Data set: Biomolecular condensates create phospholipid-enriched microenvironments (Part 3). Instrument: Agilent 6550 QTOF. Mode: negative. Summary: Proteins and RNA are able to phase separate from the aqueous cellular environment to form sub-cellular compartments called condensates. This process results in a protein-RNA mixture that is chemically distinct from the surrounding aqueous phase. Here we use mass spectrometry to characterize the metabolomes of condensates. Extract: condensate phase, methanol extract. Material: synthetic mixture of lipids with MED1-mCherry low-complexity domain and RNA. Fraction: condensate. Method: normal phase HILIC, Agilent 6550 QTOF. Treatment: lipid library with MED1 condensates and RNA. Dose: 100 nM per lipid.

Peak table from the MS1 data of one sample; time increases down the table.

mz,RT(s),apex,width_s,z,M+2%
405.158,1383,3.6e4,164,-,-
453.998,1383,3.1e4,164,-,-
590.852,1383,2.8e4,84,-,-
499.894,1384,2.3e4,62,-,-
423.916,1384,1.8e4,37,-,-
275.165,1384,1.7e4,35,-,-
396.919,1385,3.1e4,122,-,-
285.989,1385,2.7e4,7,-,-
424.912,1385,2.6e4,97,-,-
330.919,1385,2.3e4,91,-,-
376.909,1385,1.6e4,32,-,-
248.938,1387,1.7e4,46,-,-
602.869,1389,2.4e4,70,-,-
407.940,1389,1.8e4,53,-,-
212.971,1391,3.5e4,411,-,-
303.928,1394,2.2e4,83,-,-
198.955,1397,3.4e4,391,-,-
285.987,1397,2.8e4,13,-,-
313.055,1399,2.0e4,27,-,-
486.053,1401,1.9e4,79,-,-
303.188,1406,2.6e4,13,-,-
488.052,1406,2.0e4,77,-,-
285.987,1407,2.7e4,95,-,-
261.109,1409,3.0e4,139,-,-
174.956,1413,1.7e4,8,-,-
308.107,1423,3.8e4,122,-,-
76.970,1423,1.7e4,15,-,-
387.024,1431,2.5e4,147,-,-
173.958,1433,1.8e4,9,-,-
123.012,1435,1.9e4,61,-,-
76.970,1442,1.5e4,11,-,-
145.039,1447,2.3e4,74,-,-
262.068,1450,2.5e4,106,-,-
247.094,1460,3.8e4,99,-,-
261.073,1462,1.5e4,26,-,-
289.266,1470,1.7e4,12,-,-
172.070,1472,1.4e4,11,-,-
294.091,1474,2.5e4,87,-,-
373.009,1484,3.7e4,93,-,-
137.992,1488,1.8e4,88,-,-
